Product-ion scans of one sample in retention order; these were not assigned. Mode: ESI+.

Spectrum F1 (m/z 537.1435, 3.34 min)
ions = [(159.0095, 58), (173.0907, 41), (177.0205, 61), (192.9297, 41), (195.7674, 41), (205.0161, 699), (206.0211, 153), (215.0353, 41), (223.0264, 999), (224.0298, 83), (224.0656, 47), (240.9902, 52), (241.0370, 538), (242.0416, 119), (259.0471, 165), (264.0511, 51), (371.0806, 388), (372.0828, 115)]

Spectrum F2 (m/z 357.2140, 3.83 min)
ions = [(84.0800, 136), (102.0909, 211), (115.0380, 251), (123.1159, 267), (143.0904, 265), (145.0476, 118), (159.0647, 398), (163.0821, 142), (202.1045, 632), (203.1208, 116), (206.9767, 111), (216.1228, 999), (217.1218, 416), (245.1517, 120), (247.1351, 122), (261.8703, 120), (310.3388, 133), (355.0674, 118)]

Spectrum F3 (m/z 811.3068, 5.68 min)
ions = [(132.9851, 139), (172.0150, 141), (172.0359, 109), (368.9090, 126), (373.6816, 122), (397.4260, 157), (399.1636, 122), (409.1754, 115), (425.1388, 999), (426.1387, 222), (427.1338, 113), (583.9022, 115), (626.0964, 133), (650.4321, 107), (695.0188, 133), (725.1575, 133), (743.7104, 124), (766.9172, 113)]

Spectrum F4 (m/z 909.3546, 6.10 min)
ions = [(119.0869, 47), (151.9908, 53), (205.0621, 43), (249.0762, 41), (337.2861, 46), (389.2886, 48), (437.1928, 999), (438.1973, 330), (439.2066, 44), (491.1320, 88), (492.1374, 79), (495.1494, 215), (496.1562, 58), (497.1468, 77), (499.1605, 324), (500.1669, 113), (705.1909, 48)]

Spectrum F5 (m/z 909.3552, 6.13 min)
ions = [(119.0890, 46), (260.7903, 47), (415.2100, 42), (423.8635, 44), (434.1815, 51), (437.1107, 56), (437.1922, 999), (437.2659, 51), (438.1932, 378), (439.1962, 91), (440.2088, 43), (471.1733, 61), (491.1357, 83), (495.1499, 149), (496.2032, 49), (497.1494, 93), (499.1618, 326), (500.1632, 88)]

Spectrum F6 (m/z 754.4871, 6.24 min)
ions = [(100.1186, 89), (168.0391, 72), (184.0716, 175), (223.0762, 65), (239.0801, 79), (273.1748, 67), (437.1956, 999), (437.3105, 83), (438.1950, 400), (439.1948, 117), (453.1668, 76), (502.0752, 67), (524.9253, 81), (528.0177, 68), (546.3121, 72), (558.2806, 80), (617.9170, 91), (676.1058, 71)]

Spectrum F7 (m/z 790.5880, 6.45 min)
ions = [(97.9897, 147), (101.0975, 163), (117.0878, 261), (130.9982, 161), (159.1333, 135), (175.1291, 471), (184.0727, 999), (184.0996, 142), (309.2319, 138), (335.2228, 142), (478.3014, 138), (578.2286, 147), (601.0834, 180), (603.5210, 168), (605.5504, 329), (606.5477, 327), (639.0499, 170), (790.5850, 140)]

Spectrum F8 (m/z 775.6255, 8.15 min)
ions = [(88.9836, 61), (125.0011, 105), (175.0947, 63), (177.1105, 120), (184.0722, 999), (185.0769, 126), (197.2305, 84), (220.9020, 75), (238.1709, 62), (264.2626, 75), (282.2786, 82), (311.2078, 72), (387.2968, 81), (562.2889, 67), (575.5648, 113), (592.5817, 87), (593.6552, 64), (633.5756, 96)]

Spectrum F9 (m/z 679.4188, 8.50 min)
ions = [(125.1516, 93), (126.0563, 91), (140.0711, 88), (147.1144, 83), (151.1098, 98), (184.0719, 215), (186.0697, 93), (264.2603, 100), (267.1192, 95), (324.1915, 110), (341.3175, 85), (353.2641, 130), (417.1844, 99), (519.4895, 127), (535.4841, 91), (547.3107, 95), (551.3397, 245), (679.4191, 999)]

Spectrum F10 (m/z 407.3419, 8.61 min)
ions = [(89.0604, 55), (113.1388, 64), (124.9958, 53), (134.0900, 63), (151.0941, 80), (175.0393, 59), (176.0639, 55), (177.1073, 54), (184.0723, 271), (185.0731, 62), (196.0957, 67), (203.0232, 56), (215.0207, 62), (264.2696, 170), (265.2699, 58), (313.2237, 55), (405.3405, 94), (407.3413, 999)]

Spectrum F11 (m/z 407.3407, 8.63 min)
ions = [(86.1018, 107), (124.9970, 154), (149.1298, 72), (181.0231, 97), (182.0849, 132), (184.0716, 382), (195.0879, 136), (196.0876, 77), (232.0204, 114), (237.0159, 71), (254.1847, 72), (262.2533, 73), (264.2665, 149), (265.2686, 67), (298.8250, 73), (308.2657, 61), (338.1960, 69), (407.3399, 999)]

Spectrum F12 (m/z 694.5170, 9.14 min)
ions = [(117.0935, 195), (133.0838, 138), (175.1395, 186), (184.0720, 999), (184.0984, 180), (215.1755, 131), (233.1729, 118), (253.8647, 123), (273.1844, 123), (291.2128, 127), (406.3365, 127), (408.3545, 142), (549.4758, 125), (550.5068, 217), (552.5311, 125), (674.5865, 120), (691.4653, 140), (692.5541, 506)]

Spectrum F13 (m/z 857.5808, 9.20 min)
ions = [(183.8343, 177), (184.0737, 999), (185.0735, 227), (194.1275, 184), (232.0782, 177), (283.0162, 256), (292.2989, 270), (305.9797, 337), (361.1466, 182), (577.5229, 540), (578.5198, 198), (579.5200, 210), (580.5297, 189), (651.5284, 175), (676.6269, 313), (764.4099, 172), (853.6712, 239), (854.6754, 311)]

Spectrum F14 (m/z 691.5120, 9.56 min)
ions = [(115.0694, 107), (119.0850, 115), (166.1941, 100), (184.0737, 999), (185.0755, 187), (223.2367, 113), (264.2695, 170), (284.2957, 100), (306.7325, 115), (310.2203, 117), (440.3804, 178), (490.4956, 106), (552.5273, 163), (636.6517, 111), (688.6212, 115), (689.4759, 137), (689.6021, 174), (691.5182, 526)]

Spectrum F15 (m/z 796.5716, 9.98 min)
ions = [(93.0707, 117), (146.9818, 259), (184.0731, 999), (348.2461, 120), (542.4992, 145), (589.5124, 288), (613.4764, 140), (651.5336, 124), (653.5474, 244), (654.5509, 137), (655.5627, 194), (656.5701, 169), (667.4832, 153), (722.4926, 140), (725.5626, 187), (738.5418, 174), (781.5535, 128), (794.5992, 129)]

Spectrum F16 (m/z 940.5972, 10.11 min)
ions = [(108.0469, 148), (128.1023, 155), (225.1593, 150), (282.2712, 128), (415.1899, 128), (416.1637, 125), (471.2400, 235), (528.3076, 172), (529.3120, 161), (638.3005, 157), (639.3065, 128), (694.3674, 157), (695.3671, 202), (733.4265, 195), (750.4201, 188), (752.4385, 150), (782.5594, 141), (940.5936, 999)]

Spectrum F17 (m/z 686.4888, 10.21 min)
ions = [(112.8433, 170), (137.1297, 175), (147.0761, 175), (155.1095, 181), (205.0864, 263), (233.0483, 194), (233.0796, 281), (251.0905, 739), (252.0874, 256), (269.1036, 999), (270.1061, 274), (279.1541, 163), (297.3016, 170), (307.1631, 225), (325.1693, 284), (403.3732, 163), (555.3540, 160), (684.6055, 186)]

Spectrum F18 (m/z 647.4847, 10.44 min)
ions = [(117.0866, 127), (130.1622, 129), (233.0842, 141), (250.2572, 136), (252.2621, 305), (257.1850, 129), (262.2538, 242), (264.2676, 226), (302.3089, 143), (317.2083, 152), (335.2483, 173), (391.2359, 143), (501.3397, 129), (588.5464, 155), (633.4191, 155), (643.6208, 159), (645.4680, 226), (647.4854, 999)]

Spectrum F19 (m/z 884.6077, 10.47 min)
ions = [(105.1063, 55), (123.1056, 80), (124.0890, 55), (178.0403, 55), (184.0697, 162), (283.0219, 56), (305.9869, 133), (306.9849, 56), (325.0854, 55), (443.2093, 53), (483.3678, 62), (504.3460, 53), (576.5012, 65), (613.4639, 53), (626.2522, 77), (626.5457, 56), (815.6396, 63), (884.6066, 999)]

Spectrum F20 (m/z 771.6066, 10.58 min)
ions = [(124.9962, 79), (146.9820, 146), (155.0104, 104), (164.0078, 115), (184.0719, 999), (185.0740, 114), (247.1071, 80), (330.2882, 92), (496.3058, 97), (579.5207, 82), (627.2216, 84), (627.5336, 194), (629.5449, 148), (643.5305, 106), (725.5181, 92), (726.5007, 95), (768.5450, 111), (771.6052, 207)]

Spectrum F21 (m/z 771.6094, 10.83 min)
ions = [(105.0716, 116), (120.9653, 122), (184.0714, 999), (184.1022, 122), (185.0760, 356), (187.1455, 111), (196.0044, 113), (341.3062, 238), (342.3032, 111), (465.3277, 123), (605.5453, 223), (627.5344, 227), (628.5378, 279), (642.5040, 136), (711.5645, 111), (768.5465, 125), (769.6545, 111), (771.6104, 409)]

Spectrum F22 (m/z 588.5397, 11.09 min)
ions = [(82.0691, 130), (133.0887, 124), (141.0355, 94), (151.0712, 88), (243.2139, 133), (277.1785, 107), (282.2785, 148), (283.2723, 158), (291.0457, 90), (353.1755, 105), (395.1913, 92), (417.2489, 109), (501.4261, 96), (515.5230, 143), (545.3548, 122), (585.5484, 116), (586.5372, 137), (588.5449, 999)]

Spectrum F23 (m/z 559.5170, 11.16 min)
ions = [(113.0525, 73), (176.0618, 70), (264.2695, 95), (297.2708, 69), (312.2930, 82), (327.2753, 71), (450.3731, 65), (512.6020, 110), (519.9869, 81), (556.4438, 74), (556.5765, 81), (557.2578, 65), (557.3704, 86), (557.4286, 78), (557.5299, 66), (557.5742, 65), (557.6426, 80), (559.5165, 999)]

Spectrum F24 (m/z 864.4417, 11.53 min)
ions = [(91.0358, 244), (115.0758, 240), (119.0819, 506), (131.0372, 253), (184.0799, 309), (193.1181, 279), (254.1313, 313), (401.2205, 240), (429.2492, 862), (430.2528, 626), (540.2941, 249), (555.2889, 253), (574.3195, 283), (594.2961, 253), (604.5309, 266), (668.5043, 244), (843.6429, 266), (864.4484, 999)]

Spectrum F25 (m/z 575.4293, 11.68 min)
ions = [(155.0701, 129), (181.0582, 115), (182.0653, 99), (183.0591, 103), (262.9689, 101), (264.2632, 119), (281.2939, 99), (293.7479, 93), (351.1752, 151), (352.1986, 93), (428.1853, 101), (463.3033, 332), (512.3951, 101), (528.5118, 107), (572.5655, 205), (573.4873, 149), (573.5473, 103), (575.4323, 999)]

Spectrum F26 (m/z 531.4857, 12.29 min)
ions = [(89.0586, 142), (90.9767, 149), (104.0084, 119), (132.9828, 117), (157.1011, 117), (162.0479, 128), (219.0592, 121), (267.1625, 142), (269.2232, 117), (283.2637, 124), (285.2679, 147), (375.7787, 137), (397.2476, 137), (405.1830, 128), (529.3334, 144), (529.4202, 149), (529.5410, 151), (531.4819, 999)]

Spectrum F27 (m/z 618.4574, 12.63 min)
ions = [(85.0615, 111), (111.1263, 115), (233.9101, 137), (264.2684, 257), (283.1628, 106), (311.3107, 115), (354.2167, 104), (381.2037, 125), (479.2357, 141), (560.5057, 999), (561.5016, 563), (562.5045, 113), (574.3670, 120), (586.7721, 111), (607.9052, 122), (615.5808, 360), (616.5738, 141), (616.6260, 104)]

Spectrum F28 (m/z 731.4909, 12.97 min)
ions = [(97.1042, 56), (104.1077, 44), (125.8375, 58), (184.0730, 594), (185.0812, 53), (337.2714, 52), (402.4626, 43), (446.7471, 46), (495.2704, 51), (551.3325, 69), (607.3889, 52), (678.2204, 49), (685.4288, 104), (686.4377, 999), (687.4408, 838), (688.4432, 147), (689.4575, 44), (728.6086, 45)]

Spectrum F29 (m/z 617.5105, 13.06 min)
ions = [(61.0331, 114), (101.0676, 110), (194.0193, 112), (217.0984, 116), (311.2921, 112), (311.9308, 95), (348.3348, 91), (515.3773, 97), (560.5032, 95), (573.3542, 103), (579.5252, 137), (581.3738, 114), (586.4992, 93), (609.0836, 91), (614.4969, 103), (615.5787, 999), (615.6494, 207), (617.5126, 357)]

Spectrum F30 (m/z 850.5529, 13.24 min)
ions = [(146.9792, 344), (184.0732, 999), (185.0753, 259), (210.1143, 152), (232.0643, 146), (549.4720, 192), (575.4973, 204), (576.5083, 219), (577.5140, 204), (599.5021, 143), (600.5026, 141), (661.6021, 141), (723.4927, 263), (724.5021, 137), (782.5649, 836), (783.5717, 361), (784.5740, 186), (807.9902, 139)]

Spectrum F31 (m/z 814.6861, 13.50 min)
ions = [(125.0305, 99), (184.0736, 999), (185.0755, 101), (220.9403, 79), (304.9344, 85), (321.2857, 95), (420.0661, 71), (468.8064, 86), (474.8211, 87), (478.8276, 101), (490.8026, 77), (549.4893, 80), (632.5690, 70), (648.6688, 76), (662.7174, 76), (678.7278, 85), (702.7130, 73), (753.7891, 79)]

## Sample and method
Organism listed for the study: Homo sapiens
Mass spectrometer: maXis
Preparation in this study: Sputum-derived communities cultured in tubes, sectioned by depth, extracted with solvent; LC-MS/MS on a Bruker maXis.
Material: sputum culture section
Title: 3D WinCF Tubes
Keywords: cystic fibrosis
Accession: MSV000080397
